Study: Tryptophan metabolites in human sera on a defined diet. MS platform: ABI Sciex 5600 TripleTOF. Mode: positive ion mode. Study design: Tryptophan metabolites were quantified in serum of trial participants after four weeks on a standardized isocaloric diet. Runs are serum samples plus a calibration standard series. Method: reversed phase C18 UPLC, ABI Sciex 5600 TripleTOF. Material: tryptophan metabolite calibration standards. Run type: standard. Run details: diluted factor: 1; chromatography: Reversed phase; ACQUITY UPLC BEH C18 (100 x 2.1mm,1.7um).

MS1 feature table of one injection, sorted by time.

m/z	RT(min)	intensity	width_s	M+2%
371.147	15.49	2.8e2	34	-
61.043	15.49	2.6e2	16	-
118.097	15.49	2.6e2	18	-
158.979	15.49	2.5e2	18	-
241.280	15.49	2.5e2	44	-
199.116	15.49	2.4e2	28	-
56.053	15.56	2.8e3	32	-
67.033	15.56	1.3e3	32	-
108.090	15.56	1.0e3	18	-
55.045	15.56	7.0e2	9	-
341.308	15.56	6.5e2	9	-
69.049	15.56	4.0e2	18	-
297.276	15.56	3.9e2	18	-
90.514	15.56	2.8e2	44	-
429.374	15.60	1.3e3	11	-
473.405	15.60	1.0e3	16	-
297.276	15.87	2.7e2	16	-
341.347	16.06	8.8e2	18	-
359.360	16.06	6.1e2	21	-
429.297	16.06	2.6e2	11	-
255.227	16.25	4.4e3	14	-
391.334	16.25	3.9e3	14	-
124.098	16.25	1.2e3	23	-
335.167	16.25	1.1e3	14	-
98.969	16.25	8.6e2	30	-
124.976	16.25	8.3e2	32	-
441.355	16.25	7.5e2	53	-
173.097	16.25	6.9e2	55	-
419.369	16.25	5.7e2	16	-
126.972	16.25	4.8e2	16	-
136.125	16.25	4.7e2	67	-
393.345	16.25	4.6e2	14	-
55.011	16.25	3.8e2	21	-
69.999	16.25	3.5e2	18	-
315.214	16.25	3.0e2	46	-
220.206	16.25	2.9e2	14	-
349.227	16.25	2.8e2	18	-
383.342	16.25	2.8e2	16	-
84.003	16.25	2.7e2	18	-
367.345	16.25	2.6e2	14	-
122.108	16.29	3.0e3	53	-
108.090	16.29	1.1e3	25	-
96.969	16.29	2.7e2	14	-
99.977	16.29	2.7e2	14	-
56.053	16.33	2.4e3	23	-
67.034	16.33	1.1e3	11	-
52.021	16.33	6.5e2	34	-
55.045	16.33	5.5e2	16	-
261.162	16.33	3.4e2	23	-
415.316	16.56	5.5e2	14	-
195.123	16.68	5.9e2	85	-
482.468	16.68	5.5e2	16	-
355.325	16.68	5.4e2	16	-
283.207	16.68	2.9e2	11	-
228.222	16.71	5.0e2	23	-
311.294	16.71	4.0e2	21	-
239.117	16.71	3.8e2	41	-
428.305	16.71	3.4e2	9	-
283.211	16.71	2.9e2	16	-
275.197	16.71	2.4e2	11	-
487.425	16.75	1.8e3	16	13
199.116	16.75	2.6e2	46	-
90.514	16.75	2.6e2	9	-
338.384	16.79	4.6e3	14	-
443.392	16.79	2.3e3	16	-
399.359	16.79	1.4e3	18	-
261.169	16.79	8.8e2	16	-
250.207	16.79	8.3e2	71	-
429.302	16.79	7.6e2	9	-
114.101	16.79	5.1e2	55	-
100.965	16.79	3.9e2	21	-
421.408	16.79	3.8e2	11	-
143.973	16.79	3.3e2	51	-
113.142	16.79	2.9e2	14	-
311.187	16.79	2.6e2	14	-
377.374	16.79	2.5e2	14	-
256.293	16.94	6.5e2	11	-
339.385	16.94	3.8e2	18	-
217.130	16.98	8.1e2	25	-
305.194	16.98	7.1e2	30	-
357.193	16.98	3.2e2	21	-
371.361	17.02	5.2e2	23	-
241.281	17.02	2.8e2	44	-
236.193	17.02	2.7e2	16	-
261.177	17.10	2.1e3	16	-
413.318	17.17	8.3e4	16	5
391.334	17.17	4.5e4	14	6
279.192	17.17	6.0e3	16	3
261.179	17.17	4.6e3	18	3
436.398	17.17	3.2e3	25	6
429.296	17.17	2.2e3	25	-
113.142	17.17	2.1e3	18	-
167.051	17.17	1.3e3	18	-
351.295	17.17	1.1e3	9	-
412.011	17.17	6.4e2	18	-
283.297	17.17	6.3e2	21	-
332.156	17.17	6.1e2	18	49
385.357	17.17	4.4e2	32	-
265.283	17.17	4.1e2	11	-
383.342	17.17	2.8e2	34	-
367.346	17.17	2.5e2	39	-
149.038	17.21	6.0e3	16	2
317.145	17.21	5.4e2	23	-
358.179	17.21	4.1e2	21	-
60.048	17.25	2.9e3	345	-
56.053	17.25	2.2e3	11	-
67.033	17.25	1.0e3	41	-
419.368	17.25	4.2e2	28	-
130.062	17.25	2.8e2	14	-
84.003	17.25	2.6e2	18	-
430.302	17.33	3.9e2	28	-
349.227	17.44	3.5e2	64	-
313.186	17.44	2.8e2	21	-
327.236	17.44	2.8e2	25	-
255.227	17.44	2.7e2	9	-
301.178	17.44	2.6e2	39	-
282.313	17.48	9.3e2	11	-
236.194	17.48	2.5e2	32	-
270.311	17.52	8.9e2	14	-
52.021	17.60	5.3e2	28	-
55.045	17.60	4.8e2	28	-
427.303	17.60	2.7e2	16	-
164.160	17.63	3.3e2	14	-
100.965	17.63	2.9e2	11	-
98.969	17.67	6.4e2	23	-
167.087	17.67	3.7e2	23	-
69.998	17.67	3.4e2	18	-
84.003	17.67	3.0e2	18	-
143.973	17.67	2.9e2	30	-
123.110	17.67	2.9e2	34	-
313.312	17.79	4.3e2	11	-
173.097	17.86	6.5e2	23	-
150.143	17.86	4.1e2	34	-
261.163	17.86	3.0e2	11	-
213.134	17.86	2.5e2	28	-
457.409	18.06	4.0e2	16	-
261.169	18.32	4.4e2	16	-
236.195	18.44	2.7e2	14	-
349.227	18.55	3.4e2	28	-
436.400	18.55	2.8e2	39	-
315.216	18.55	2.6e2	21	-
489.428	18.55	2.5e2	28	-
441.355	18.71	5.8e2	32	-
429.298	18.71	4.5e2	34	-
305.194	18.78	5.5e2	34	-
295.185	18.78	2.5e2	16	-
188.075	18.78	2.5e2	53	-
279.192	18.94	4.6e2	21	-
419.368	18.94	2.5e2	44	-
84.966	19.17	1.2e3	23	-
144.011	19.17	4.2e2	18	-
125.998	19.17	3.9e2	28	-
214.941	19.17	2.8e2	16	-
182.982	19.44	2.6e2	25	-
69.999	19.55	3.3e2	18	-
186.005	19.59	4.2e2	12	-
363.835	19.82	2.9e2	11	-
246.965	19.82	2.5e2	7	-
241.914	19.82	2.4e2	16	-
